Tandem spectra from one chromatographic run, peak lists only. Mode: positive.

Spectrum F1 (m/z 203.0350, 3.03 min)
180.0157 100
162.0086 87
183.9665 87
114.9592 83
162.0448 73
116.9524 69
163.0001 69
170.0633 66
182.0702 66
198.8894 65
161.0819 63
143.9984 60
160.9835 60
198.1415 60
116.9696 54
144.9946 50
161.1274 46
131.9732 44

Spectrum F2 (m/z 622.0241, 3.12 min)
622.0228 100
98.9845 24
269.9409 24
545.3461 24
576.9448 23
324.7709 20
310.0089 19
481.1299 19
159.0636 18
289.0062 18
249.9802 18
329.9508 18
341.0649 18
571.5991 18
214.9946 18
372.7198 18
447.0731 17
483.1040 16

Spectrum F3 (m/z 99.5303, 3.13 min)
97.0250 100
81.9442 44
79.0170 36
88.0005 35
88.0229 11
97.0887 7
88.0397 6

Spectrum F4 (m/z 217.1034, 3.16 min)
217.1044 100
159.9741 15
167.0695 13
105.0690 13
177.0860 12
194.9506 12
151.9793 11
177.1151 11
116.9721 10
186.0059 10
198.1197 10
192.9515 9
144.0056 8
211.0544 8
198.9741 5
186.9236 3

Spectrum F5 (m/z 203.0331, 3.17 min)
162.0078 100
84.9574 51
158.0836 38
180.0136 35
180.9779 34
178.9938 33
151.0811 32
162.9653 28
186.1659 28
128.9917 27
144.9951 27
142.0582 27
144.0008 26
163.9923 26
181.0126 26
115.9744 26
103.0510 24
118.9783 24

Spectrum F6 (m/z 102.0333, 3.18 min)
88.0222 100
79.0166 51
97.0289 39
84.9569 23
100.0320 12
89.0071 12
90.9534 12
79.0317 11
89.0202 9

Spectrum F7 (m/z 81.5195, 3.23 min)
79.0149 100

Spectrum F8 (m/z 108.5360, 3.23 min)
77.0019 100
106.0378 79
95.0103 62
79.0143 59
87.0024 59
98.0124 56

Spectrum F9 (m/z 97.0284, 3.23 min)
78.9825 100
84.9854 12

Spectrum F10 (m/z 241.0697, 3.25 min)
136.9051 100
177.1187 96
194.9933 82
99.1157 73
225.1086 72
224.1104 70
144.9791 63
172.0983 56
227.1416 51
176.9626 24
123.9439 7
205.2584 7

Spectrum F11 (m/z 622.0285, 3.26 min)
622.0300 100
286.2904 45
316.9491 40
540.0049 40
163.9626 36
254.9320 36
352.9352 36
506.9483 33
299.0237 32
484.9926 32
509.9654 31
349.0109 28
457.9920 27
386.0823 26
287.9512 25
445.8621 25
289.9316 24
368.8595 24

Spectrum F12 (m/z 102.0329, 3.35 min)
79.0165 100
88.0230 85
97.0266 52
100.0296 38
85.0291 13
100.0798 10
84.9632 8
86.9224 7
89.0222 4

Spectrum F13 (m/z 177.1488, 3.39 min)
101.0954 100
161.1558 59
131.9988 52
161.0044 49
140.9916 47
164.9971 43
114.9725 37
97.9883 31
115.9831 31
89.0464 30
117.9916 29
150.9810 15
166.1099 9
132.8316 4

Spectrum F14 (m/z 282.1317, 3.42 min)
282.1293 100
186.1119 68
149.1326 67
257.9333 65
209.9066 60
186.9891 57
231.9935 51
240.0324 48
200.1344 47
227.0538 47
189.1321 46
225.1674 42
206.8844 40
122.1065 38
242.0202 38
243.0512 38
261.2551 37
265.2616 37

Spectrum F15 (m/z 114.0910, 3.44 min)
114.0905 100
103.0110 23

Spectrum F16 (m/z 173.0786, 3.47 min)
173.0771 100
114.0919 78
151.0230 59
132.0058 54
131.9787 52
109.0999 47
132.9328 43
97.9906 42
143.0011 42
150.0168 41
124.9574 38
130.9801 34
113.0917 32
128.0163 30
84.9596 25
87.0449 20

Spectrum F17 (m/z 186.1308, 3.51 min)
163.1159 100
127.0910 38
186.1319 33
144.9907 26
181.1289 25
87.8946 24
143.9703 23
89.0391 23
183.0707 21
163.0016 19
161.9117 19
79.0194 19
180.0165 19
123.1194 18
159.0054 18
77.0035 17
167.9758 17
99.0641 16

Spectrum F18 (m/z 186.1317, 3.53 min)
163.1157 100
181.1292 56
162.0109 42
145.1073 36
143.9969 31
186.1308 31
107.0599 29
142.0519 27
150.9646 26
157.0538 26
164.1169 25
143.9754 21
125.9895 21
180.0146 18
145.0102 18
163.0119 17
147.9652 17
102.9769 16

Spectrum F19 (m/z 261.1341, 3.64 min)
261.1332 100
98.9893 26
203.0382 24
160.9902 22
186.1645 20
226.9083 20
120.9827 19
204.0073 19
163.0019 18
164.9828 18
186.1170 17
188.1201 17
196.9363 17
82.0223 16
147.0743 16
221.0112 16
204.0293 16
207.1058 16

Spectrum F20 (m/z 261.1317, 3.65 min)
261.1304 100
168.9798 23
84.9595 22
143.9978 22
194.8569 20
156.9937 20
203.0358 19
191.9758 18
238.0375 17
162.0028 17
141.9829 17
200.1263 16
132.9488 16
220.0273 16
256.9513 16
215.1561 15
245.9616 15
220.9868 12

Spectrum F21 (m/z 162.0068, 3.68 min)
139.9815 100
117.9832 66
110.0445 65
160.0902 60
101.9522 57
135.0662 53
135.9781 52
137.9839 47
115.9983 45
149.9351 44
143.9106 42
143.9941 40
112.9648 38
162.0078 38
120.9691 37
99.0588 36
102.9685 36
121.9719 17

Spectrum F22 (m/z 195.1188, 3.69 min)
136.0726 100
170.9660 97
133.0863 56
141.9686 56
151.0326 51
167.9758 50
178.0403 50
168.9900 48
181.9882 44
136.9350 42
154.9748 41
150.0544 39
83.0189 38
151.9772 38
135.0639 32
176.0483 32
138.0260 29
118.0004 22

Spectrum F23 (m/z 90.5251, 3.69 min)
88.0228 100
87.0041 42
79.0171 36
77.9994 33
75.0515 3

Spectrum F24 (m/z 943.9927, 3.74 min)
943.9917 100
321.8447 41
395.2967 37
558.3748 33
802.4352 33
432.9049 30
836.3353 30
136.0802 27
317.9687 27
833.8591 27
882.0792 26
884.1589 26
506.7817 24
847.0870 24
331.9454 23
733.7849 23
318.8379 21
672.3938 20

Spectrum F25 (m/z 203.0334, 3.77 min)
143.9974 100
180.0192 99
162.0089 97
144.9977 54
158.0514 53
101.9481 52
115.9874 50
145.9953 50
160.9641 44
84.9612 41
160.9856 41
163.0087 34
197.0022 30
85.1060 26
98.9868 16
147.0157 5

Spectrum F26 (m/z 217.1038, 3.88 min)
217.1064 100
207.0641 58
158.0840 42
150.0100 40
207.8545 40
215.0822 36
158.0585 35
176.9986 27
194.9393 24
169.9910 16
181.7944 4

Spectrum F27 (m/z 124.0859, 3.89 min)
124.0860 100
100.0258 18

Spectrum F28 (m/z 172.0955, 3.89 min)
172.0990 100
132.9826 86
150.0124 74
160.9713 62
132.0000 59
101.0564 56
144.9542 51
163.0007 51
114.0889 49
125.9812 46
166.9922 46
129.9349 45
148.9963 45
153.0497 44
153.1234 42
131.9346 34
106.0371 32
143.9959 30

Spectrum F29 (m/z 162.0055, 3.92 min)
151.0649 100
107.0139 97
139.9832 94
158.0010 92
86.1047 88
125.9634 70
143.9959 70
98.9509 66
121.9676 66
160.0745 64
137.0136 62
122.0162 57
138.9872 55
162.0018 55
128.0381 40
137.0531 25
140.0533 23
141.9704 21

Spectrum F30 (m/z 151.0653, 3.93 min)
129.9960 100
134.9870 99
96.9614 82
101.0324 82
127.9897 79
145.0044 79
131.9231 75
132.0008 73
140.0462 58
128.0156 55
129.0253 49
137.0531 48
146.0309 48
95.0814 34

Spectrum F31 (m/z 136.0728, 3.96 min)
136.0763 100
124.0516 48
97.9901 34
117.9482 20

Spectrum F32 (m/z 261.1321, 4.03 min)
256.9456 100
200.1409 91
211.0152 91
151.0551 89
177.0183 83
148.9852 81
192.8975 78
123.1198 75
125.0310 75
162.0033 73
204.0271 70
143.9922 67
257.8388 67
239.0273 63
226.9860 58
147.9798 55
216.0149 34
199.7670 8

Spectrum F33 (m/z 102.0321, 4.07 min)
88.0225 100
79.0189 34
97.0277 26
84.9596 25
91.0277 21
78.8782 19
89.0261 18
100.0343 18
100.0059 17
89.0580 8
93.9435 6
76.9443 3

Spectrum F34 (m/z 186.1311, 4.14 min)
163.1152 100
186.1326 43
181.1249 21
93.9648 17
133.1005 16
180.9843 15
127.0892 14
162.9738 13
163.0026 12
181.0217 12
95.0103 11
161.9652 11
162.0080 11
177.0262 11
144.0016 10
181.9484 10
128.0952 9
180.0208 9

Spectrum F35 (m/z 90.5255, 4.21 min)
88.0230 100
79.0164 24
82.0062 15
80.0163 13

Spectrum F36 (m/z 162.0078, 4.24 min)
107.0683 100
139.9846 90
152.0662 84
149.0655 79
139.1196 77
137.0520 74
143.9948 73
140.0616 69
121.9738 66
142.9636 64
125.9845 58
116.9633 53
107.0457 51
162.0118 47
84.9599 43
141.1319 40
145.1015 36
125.9644 31

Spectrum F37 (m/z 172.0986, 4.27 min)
132.0085 100
114.0916 67
167.9838 48
172.0988 48
154.9924 44
150.0123 40
155.1063 40
162.0081 39
123.0226 36
143.9967 34
97.9690 32
143.0226 32
136.9329 29
127.8342 4
141.0630 4

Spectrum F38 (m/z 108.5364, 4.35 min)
98.5129 100
89.5062 39
98.0106 29
97.0289 24
97.5156 18

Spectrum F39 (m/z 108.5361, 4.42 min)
98.0114 100
95.0104 84
98.9872 59
99.9370 29
99.0010 16
99.9509 14
88.9718 7
95.9312 7

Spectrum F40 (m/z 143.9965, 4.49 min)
121.9598 100
104.0124 80
124.0501 71
84.9581 69
125.9819 66
143.9944 51
103.0474 49
126.9814 49
116.0049 41
122.0173 37

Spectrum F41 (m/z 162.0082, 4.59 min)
139.9828 100
137.0609 64
159.9497 57
115.0966 55
121.9675 53
125.9842 52
140.0330 49
98.9693 48
84.9570 47
138.9913 47
114.9538 46
145.9934 44
101.9464 43
139.9083 22
112.9967 5

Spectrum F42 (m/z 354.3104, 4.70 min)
354.3101 100
320.2624 32
337.2739 28
217.9349 22
291.1741 21
125.1415 20
141.1238 20
182.1944 20
126.0908 19
173.0744 18
313.0626 18
309.9501 17
172.1053 17
254.1252 17
206.0844 16
290.8688 16
321.2672 16
187.8136 16

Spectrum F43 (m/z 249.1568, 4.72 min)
136.0733 100
237.1824 55
137.0744 32
191.0207 32
126.9810 31
129.9964 30
232.1451 30
230.9259 27
219.0636 25
137.9441 24
124.0874 22
154.0873 10
233.0668 3

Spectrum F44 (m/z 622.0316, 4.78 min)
622.0273 100
208.9666 53
380.8692 48
513.8430 48
270.9793 46
521.7011 46
249.9317 46
240.0333 44
289.9520 44
280.9833 42
325.1352 41
616.9948 41
293.9299 39
227.9303 36
503.8509 35
620.1545 35
550.3385 33
284.1583 33

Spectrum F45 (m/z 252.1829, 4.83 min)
195.0763 100
248.2620 97
151.9848 94
134.0147 88
172.0957 87
199.7778 87
151.9431 85
197.1171 84
205.1272 83
193.1070 80
236.0942 80
190.0606 75
194.0946 75
80.9452 72
186.1097 70
138.1277 68
238.7533 67
211.0119 64

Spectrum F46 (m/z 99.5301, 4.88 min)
97.0281 100
88.0206 82
98.0195 60
96.0103 58
97.0731 11

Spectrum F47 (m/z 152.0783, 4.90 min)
150.0742 100
117.0537 59
129.0615 59
152.0773 52
141.0739 50
124.0848 48
142.8387 40
129.0163 38
108.0178 37
140.0462 35
97.9841 34
133.9542 25
128.0156 23
121.8580 5

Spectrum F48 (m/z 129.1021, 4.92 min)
129.1028 100
98.0276 77
110.9701 76
106.0331 72
88.9526 34

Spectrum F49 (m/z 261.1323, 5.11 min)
261.1311 100
224.0169 39
218.1138 37
222.0023 36
203.0353 33
203.9917 33
165.0429 31
220.0265 30
221.0304 30
144.0008 26
119.0933 25
162.0124 23
196.9768 22
143.1432 20
175.1625 15
93.9083 3
120.0346 3
198.0889 3

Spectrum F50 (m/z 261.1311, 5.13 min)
261.1321 100
179.0064 33
180.0426 32
181.0096 30
136.9180 29
151.9912 28
149.0689 27
196.0288 27
116.0448 26
203.0270 26
200.1309 25
220.9797 25
230.9583 25
195.9704 24
245.0880 24
90.9721 19
219.0893 19
84.9609 17

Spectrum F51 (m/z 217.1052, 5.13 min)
217.1017 100
171.0215 52
151.1468 44
193.9882 37
102.9196 36
202.0000 35
207.0554 25
103.0730 24
91.0214 15
169.9831 11
166.9741 10
130.0504 5
150.0342 4
201.8615 4

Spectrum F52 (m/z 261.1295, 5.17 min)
261.1332 100
208.1325 58
119.9996 55
184.0978 52
203.0695 52
204.0283 52
240.0408 52
188.0966 50
218.1398 44
241.0800 39
119.9625 39
245.0724 39
220.0468 37
177.9439 36
239.8807 33
215.0995 32
203.0299 30
203.9970 28

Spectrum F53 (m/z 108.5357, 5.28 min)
98.5095 100
93.5212 31
97.0239 23
97.5122 21
89.5025 20
98.7747 9
100.3877 9
98.5654 4
75.1388 2
103.2667 2

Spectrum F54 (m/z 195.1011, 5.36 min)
195.1050 100
136.0715 76
95.0484 49
167.0679 48
168.0719 43
160.0566 23
153.0592 23
97.9899 19
149.0565 18
177.0749 18
103.1314 17
82.0233 16
178.0658 16
166.0965 14
151.9764 12
153.1158 6
167.0947 6
150.0560 5

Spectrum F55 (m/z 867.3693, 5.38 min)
453.1642 100
455.1683 30
454.1637 23
639.0958 23
735.5206 23
249.1758 20
453.2225 20
232.0833 19
189.0492 18
743.0508 18
170.0347 17
350.1491 17
456.1732 15
437.1857 15
481.7975 14
765.1234 14
781.0325 14
365.1277 14

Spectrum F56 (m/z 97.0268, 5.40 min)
87.0017 100

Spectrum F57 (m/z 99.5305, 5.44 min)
88.0236 100
89.0088 60
97.0242 49

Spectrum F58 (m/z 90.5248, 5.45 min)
88.0222 100
79.0139 37
81.0111 25
87.8850 22
79.8787 12
86.0771 9
76.8898 2

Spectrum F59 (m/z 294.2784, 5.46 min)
294.2766 100
256.9950 47
231.1672 45
251.0883 44
220.0884 42
254.0584 42
157.0304 41
235.2081 41
210.1426 41
265.0119 38
235.1349 33
145.1243 32
114.0978 32
236.0107 28
251.0568 27
288.1487 27
159.0123 26
212.9939 24

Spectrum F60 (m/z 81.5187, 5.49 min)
79.0156 100
78.1062 32
79.1995 10

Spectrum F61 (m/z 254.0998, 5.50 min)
172.0977 100
254.0997 82
213.0141 44
140.0039 40
173.1054 40
99.1151 35
111.0684 32
190.9762 31
201.1562 29
239.1516 28
235.1530 27
237.1787 25
213.9233 25
209.1320 23
237.1389 23
194.0853 23
188.9867 21
195.9956 21

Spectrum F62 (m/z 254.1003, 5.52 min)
172.0936 100
176.0264 38
158.0358 29
196.0344 28
206.0011 26
200.1675 24
134.9611 24
198.9037 23
213.0139 22
175.1175 21
111.1144 20
218.8981 17
239.1502 16
195.0308 15
254.0993 14
163.1376 13
172.1336 10
192.9898 8

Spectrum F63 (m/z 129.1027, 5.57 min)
129.1004 100
116.8604 76
97.0243 54

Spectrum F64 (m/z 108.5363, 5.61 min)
80.0033 100
98.9899 49
97.0264 44
98.0160 38

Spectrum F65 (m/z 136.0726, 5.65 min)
136.0723 100
124.0509 33
133.0537 21
95.0814 17

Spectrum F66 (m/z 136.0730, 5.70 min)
136.0741 100
91.0727 30
98.9925 29
133.0629 18
110.0566 14
117.8554 8
98.0531 2

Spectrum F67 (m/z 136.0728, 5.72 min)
136.0719 100
124.0531 31
97.9881 25
125.1035 8

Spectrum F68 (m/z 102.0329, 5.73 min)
79.0151 100
88.0211 92
97.0266 82
87.9894 30
91.0252 29
100.0337 29

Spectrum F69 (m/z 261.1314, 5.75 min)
261.1319 100
200.2070 37
137.1090 32
82.0306 29
143.9911 28
221.0457 28
180.0134 23
199.1338 22
194.9448 21
144.9949 20
166.9973 20
203.0357 20
176.9350 19
201.2012 17
201.0321 17
203.9432 16
219.1719 16
164.9304 15

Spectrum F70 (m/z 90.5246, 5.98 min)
88.0223 100
79.0156 50
87.9577 20
89.0181 20
78.9961 14
88.1125 6

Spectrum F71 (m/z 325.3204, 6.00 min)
325.3207 100
294.9272 16
282.3091 15
97.0975 14
251.0744 13
240.9071 12
279.1213 12
185.1686 12
166.0735 11
267.2656 11
219.1246 10
308.2923 10
265.2801 9
214.1208 9
323.1855 9
198.9513 9
213.1996 9
282.3325 9

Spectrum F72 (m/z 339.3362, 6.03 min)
339.3362 100
236.9951 20
327.0971 18
95.0853 17
256.8801 17
139.1490 17
320.0198 16
279.1018 15
228.0430 14
262.9218 14
213.1938 14
251.0826 14
295.9016 13
304.2948 13
226.1016 13
199.1788 12
296.2300 12
293.1174 11

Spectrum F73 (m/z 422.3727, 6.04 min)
422.3765 100
376.3226 51
350.3404 37
377.3278 26
367.0344 24
298.8810 17
394.3484 17
209.0544 16
383.0428 15
393.3498 15
351.3361 15
348.3181 15
168.1169 14
254.2516 14
359.3253 14
147.1166 14
156.1322 14
395.3465 13

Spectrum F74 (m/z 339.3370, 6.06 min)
339.3365 100
156.0082 41
314.0976 38
214.1941 33
222.2381 32
212.2374 31
277.2915 31
97.1007 29
254.8927 29
284.2708 29
226.1856 28
297.1344 27
297.9197 25
318.1024 25
321.3090 24
128.1036 23
266.2563 22
280.9652 21

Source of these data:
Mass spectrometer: maXis
Method: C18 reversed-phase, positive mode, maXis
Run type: blank
Data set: Skin of the Hadza - C18-LC-MS/MS Positive Polarity
